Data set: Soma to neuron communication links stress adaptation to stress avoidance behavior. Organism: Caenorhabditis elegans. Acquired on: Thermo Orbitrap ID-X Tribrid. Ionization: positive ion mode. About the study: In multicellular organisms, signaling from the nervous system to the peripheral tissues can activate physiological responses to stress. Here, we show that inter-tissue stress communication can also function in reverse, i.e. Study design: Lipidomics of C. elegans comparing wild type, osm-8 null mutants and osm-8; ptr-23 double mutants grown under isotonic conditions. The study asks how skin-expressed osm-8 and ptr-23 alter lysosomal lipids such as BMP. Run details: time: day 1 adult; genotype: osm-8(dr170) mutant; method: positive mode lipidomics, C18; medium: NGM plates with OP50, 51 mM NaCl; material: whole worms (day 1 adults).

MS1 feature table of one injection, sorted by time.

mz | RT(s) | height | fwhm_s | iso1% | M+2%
508.3478 | 1281 | 9.5e4 | 11 | - | -
980.8875 | 1282 | 7.0e5 | 8 | 75 | 42
898.8219 | 1282 | 5.9e5 | 9 | 49 | -
658.5101 | 1282 | 4.8e5 | 234 | - | -
556.4419 | 1282 | 4.2e5 | 380 | - | -
496.4208 | 1282 | 4.0e5 | 398 | - | -
468.3895 | 1282 | 3.7e5 | 384 | - | -
883.7721 | 1282 | 1.5e5 | 6 | - | -
394.3525 | 1282 | 1.4e5 | 8 | - | -
338.3418 | 1282 | 1.2e5 | 304 | - | -
984.8948 | 1284 | 8.6e5 | 6 | 83 | -
900.8377 | 1284 | 7.7e5 | 12 | 71 | -
614.4838 | 1284 | 5.2e5 | 401 | - | -
438.3788 | 1284 | 5.1e5 | 108 | - | -
912.8364 | 1284 | 3.9e5 | 11 | 63 | -
584.4732 | 1284 | 3.7e5 | 368 | - | -
924.8374 | 1284 | 3.5e5 | 8 | 53 | -
257.1682 | 1284 | 3.1e5 | 356 | - | -
393.2909 | 1284 | 2.4e5 | 309 | - | -
927.8555 | 1284 | 1.8e5 | 8 | - | -
1041.9595 | 1284 | 1.4e5 | 8 | - | -
822.7904 | 1284 | 1.1e5 | 8 | - | -
868.8218 | 1285 | 2.3e5 | 17 | - | -
502.3162 | 1285 | 2.1e5 | 62 | - | -
1316.2959 | 1287 | 5.2e5 | 6 | - | -
266.2438 | 1287 | 2.1e5 | 8 | - | -
329.2469 | 1287 | 1.9e5 | 37 | - | -
252.2281 | 1287 | 1.2e5 | 20 | - | -
497.4242 | 1287 | 1.2e5 | 186 | - | -
701.6936 | 1288 | 5.8e5 | 6 | - | -
836.8063 | 1288 | 4.7e5 | 6 | 45 | -
674.6716 | 1288 | 4.1e5 | 6 | - | -
1362.3565 | 1288 | 3.5e5 | 6 | - | -
994.8799 | 1288 | 1.9e5 | 8 | 65 | -
339.1923 | 1288 | 9.8e4 | 18 | - | -
958.9151 | 1290 | 4.5e5 | 8 | 80 | -
850.8221 | 1291 | 8.5e5 | 9 | 62 | -
914.8532 | 1291 | 7.9e5 | 8 | 70 | -
985.8961 | 1291 | 6.8e5 | 8 | - | -
991.9441 | 1291 | 5.7e5 | 11 | 29 | -
926.8536 | 1291 | 2.3e5 | 8 | - | -
949.8194 | 1291 | 2.1e5 | 6 | - | -
940.8691 | 1291 | 1.1e5 | 9 | 55 | -
261.1486 | 1291 | 1.1e5 | 306 | - | -
984.8952 | 1293 | 6.7e5 | 8 | - | -
482.4052 | 1293 | 6.3e5 | 390 | - | -
928.8689 | 1293 | 4.9e5 | 12 | 78 | -
1042.9731 | 1293 | 2.8e5 | 9 | 66 | -
999.9120 | 1293 | 2.8e5 | 12 | - | -
996.8954 | 1293 | 1.6e5 | 9 | 79 | -
371.3156 | 1293 | 1.4e5 | 309 | - | -
911.8033 | 1293 | 1.4e5 | 11 | - | -
508.4572 | 1293 | 1.1e5 | 110 | - | -
987.9502 | 1293 | 9.8e4 | 12 | - | -
960.9309 | 1294 | 7.9e5 | 9 | 66 | -
930.8841 | 1294 | 6.6e5 | 17 | 82 | -
464.3734 | 1294 | 4.9e5 | 406 | - | -
256.2635 | 1294 | 4.3e5 | 300 | 21 | -
937.8193 | 1294 | 3.2e5 | 6 | 53 | -
881.7944 | 1294 | 3.1e5 | 5 | 56 | 22
513.4190 | 1294 | 1.7e5 | 74 | - | -
577.5555 | 1294 | 1.5e5 | 6 | - | -
896.8547 | 1294 | 1.5e5 | 8 | - | -
294.2064 | 1294 | 1.5e5 | 227 | - | -
1017.9611 | 1296 | 7.3e5 | 12 | 43 | -
732.5469 | 1296 | 1.2e5 | 119 | - | -
1030.9728 | 1297 | 5.5e5 | 9 | 75 | 27
951.8353 | 1297 | 2.8e5 | 8 | 70 | 30
998.9108 | 1297 | 2.6e5 | 14 | - | -
895.8093 | 1297 | 1.3e5 | 11 | 57 | -
935.9162 | 1297 | 1.0e5 | 9 | - | -
925.8184 | 1297 | 1.0e5 | 11 | 83 | -
944.9001 | 1299 | 4.8e5 | 8 | 66 | -
942.8851 | 1299 | 2.7e5 | 8 | 73 | -
465.3769 | 1299 | 1.8e5 | 294 | - | -
986.9468 | 1299 | 1.7e5 | 12 | - | -
957.8995 | 1299 | 1.3e5 | 11 | - | -
963.9125 | 1300 | 8.0e5 | 8 | - | -
989.9304 | 1300 | 6.7e5 | 21 | - | -
879.8567 | 1300 | 4.3e5 | 9 | 32 | -
1005.9579 | 1300 | 2.6e5 | 18 | 38 | -
939.8351 | 1300 | 1.3e5 | 8 | 77 | -
288.2533 | 1302 | 7.7e5 | 399 | - | -
1019.9760 | 1302 | 1.5e5 | 11 | 32 | -
877.8051 | 1302 | 1.2e5 | 19 | - | -
974.9467 | 1303 | 3.5e5 | 6 | 57 | -
284.2948 | 1303 | 2.7e5 | 183 | - | -
909.8241 | 1303 | 2.2e5 | 9 | 61 | -
965.8509 | 1303 | 1.8e5 | 11 | 59 | -
988.9619 | 1303 | 1.7e5 | 6 | 83 | -
910.8694 | 1303 | 1.4e5 | 17 | - | -
1181.0630 | 1303 | 1.2e5 | 8 | 86 | 40
978.9353 | 1303 | 1.0e5 | 20 | - | -
1044.9891 | 1305 | 2.3e5 | 12 | 71 | -
979.8668 | 1306 | 1.7e5 | 7 | 67 | 29
1059.0048 | 1306 | 1.0e5 | 10 | - | -
892.8690 | 1308 | 7.4e5 | 7 | 66 | 21
1015.9438 | 1308 | 1.9e5 | 14 | - | -
289.2567 | 1308 | 1.4e5 | 294 | - | -
921.9026 | 1308 | 1.4e5 | 7 | - | -
946.9158 | 1308 | 1.2e5 | 10 | 61 | -
876.8012 | 1309 | 1.8e5 | 21 | - | -
963.9149 | 1311 | 7.8e5 | 6 | 37 | 9
991.9454 | 1311 | 2.5e5 | 8 | 41 | -
1263.1877 | 1311 | 2.3e5 | 4 | 105 | 48
967.8665 | 1311 | 9.6e4 | 8 | 55 | -
1028.9583 | 1312 | 1.2e5 | 14 | 88 | -
1213.0822 | 1312 | 9.3e4 | 4 | 74 | -
1209.0948 | 1314 | 1.3e5 | 9 | 79 | 32
280.1624 | 1315 | 1.9e5 | 485 | - | -
1239.0990 | 1316 | 2.2e5 | 5 | 97 | 50
1002.9428 | 1317 | 7.4e5 | 5 | 74 | -
1253.1152 | 1318 | 1.2e5 | 4 | 98 | 52
1016.9584 | 1319 | 4.4e5 | 11 | 77 | -
1042.9739 | 1319 | 1.4e5 | 6 | 84 | -
920.9005 | 1319 | 1.0e5 | 5 | 67 | 26
946.9165 | 1320 | 9.7e4 | 4 | - | -
1005.9618 | 1323 | 1.8e5 | 7 | 38 | -
1267.1303 | 1326 | 1.2e5 | 4 | 86 | 36
1030.9739 | 1328 | 4.5e5 | 5 | 71 | 30
1044.9894 | 1329 | 3.3e5 | 4 | 70 | 34
1073.0212 | 1329 | 1.1e5 | 4 | 68 | -
1163.0524 | 1334 | 1.5e5 | 5 | 83 | 32
1032.9892 | 1335 | 1.2e5 | 4 | 69 | 30
1059.0050 | 1339 | 1.3e5 | 5 | 83 | -
1191.0837 | 1346 | 2.9e5 | 5 | 77 | 32
1219.1154 | 1359 | 1.8e5 | 6 | 93 | 34
888.8013 | 1384 | 1.6e5 | 2 | - | -
916.8331 | 1384 | 1.3e5 | 2 | - | -
874.7860 | 1384 | 1.1e5 | 2 | 65 | -
876.8014 | 1384 | 1.0e5 | 2 | - | -
930.8490 | 1384 | 9.9e4 | 2 | - | -
860.7701 | 1384 | 9.4e4 | 2 | - | -
890.8168 | 1384 | 9.3e4 | 2 | 79 | -
888.8012 | 1389 | 3.0e5 | 3 | 67 | -
902.8172 | 1389 | 2.6e5 | 3 | 67 | -
916.8325 | 1389 | 2.2e5 | 3 | 64 | -
860.7699 | 1389 | 2.0e5 | 3 | 59 | -
874.7855 | 1389 | 1.9e5 | 3 | 65 | -
890.8161 | 1389 | 1.9e5 | 3 | 49 | -
876.8016 | 1389 | 1.7e5 | 3 | 58 | -
930.8484 | 1389 | 1.7e5 | 3 | 50 | -
862.7855 | 1389 | 1.7e5 | 3 | 61 | -
888.8017 | 1464 | 1.5e5 | 2 | 61 | -
391.2906 | 1465 | 1.0e5 | 5 | - | -
437.3455 | 1496 | 6.0e5 | 286 | - | -
888.8018 | 1509 | 9.3e4 | 2 | 60 | -
450.3577 | 1527 | 1.8e5 | 288 | - | -
473.2646 | 1528 | 1.3e5 | 280 | - | -
450.3411 | 1541 | 1.8e5 | 140 | - | -
438.3490 | 1544 | 9.8e4 | 244 | - | -
708.5117 | 1550 | 9.4e4 | 201 | - | -
414.2696 | 1560 | 4.2e5 | 199 | - | -
251.9697 | 1564 | 1.0e5 | 274 | - | -
449.3374 | 1569 | 5.6e5 | 180 | - | -
310.2353 | 1572 | 1.9e5 | 204 | - | -
443.3342 | 1578 | 1.1e5 | 115 | - | -
281.9521 | 1581 | 3.5e5 | 7 | - | -
363.9551 | 1581 | 3.2e5 | 5 | - | -
597.0107 | 1581 | 2.9e5 | 5 | - | -
445.9578 | 1581 | 1.1e5 | 5 | - | -
297.9886 | 1581 | 1.1e5 | 5 | - | -
280.9542 | 1582 | 6.3e5 | 7 | - | -
362.9573 | 1582 | 5.2e5 | 7 | - | -
556.9958 | 1582 | 4.6e5 | 5 | - | -
638.9990 | 1582 | 3.7e5 | 5 | - | -
271.9730 | 1582 | 3.6e5 | 7 | - | -
340.2343 | 1582 | 3.5e5 | 4 | - | -
296.2081 | 1582 | 3.1e5 | 4 | - | -
262.9815 | 1582 | 2.6e5 | 6 | - | -
284.9724 | 1582 | 2.5e5 | 5 | - | -
344.9846 | 1582 | 2.2e5 | 6 | - | -
282.9497 | 1582 | 2.1e5 | 7 | - | -
364.9527 | 1582 | 1.9e5 | 7 | - | -
284.9934 | 1582 | 1.7e5 | 6 | - | -
444.9604 | 1582 | 1.7e5 | 5 | - | -
526.9633 | 1582 | 1.4e5 | 5 | - | -
435.9790 | 1582 | 1.3e5 | 6 | - | -
517.9821 | 1582 | 1.1e5 | 6 | - | -
282.9778 | 1582 | 1.1e5 | 6 | - | -
285.1305 | 1584 | 1.1e5 | 30 | - | -
253.1045 | 1584 | 9.5e4 | 16 | - | -
292.9596 | 1586 | 1.5e5 | 7 | - | -
328.9267 | 1586 | 1.1e5 | 6 | - | -
284.8698 | 1589 | 1.7e5 | 6 | - | -
306.8517 | 1589 | 1.2e5 | 6 | - | -
271.1151 | 1592 | 1.9e5 | 30 | - | -
269.1357 | 1592 | 9.5e4 | 22 | - | -
267.1201 | 1593 | 1.8e5 | 28 | - | -
265.1045 | 1595 | 9.5e4 | 49 | - | -
269.1382 | 1608 | 1.1e5 | 20 | - | -
269.1387 | 1656 | 1.4e5 | 58 | - | -
269.1387 | 1718 | 1.3e5 | 110 | - | -
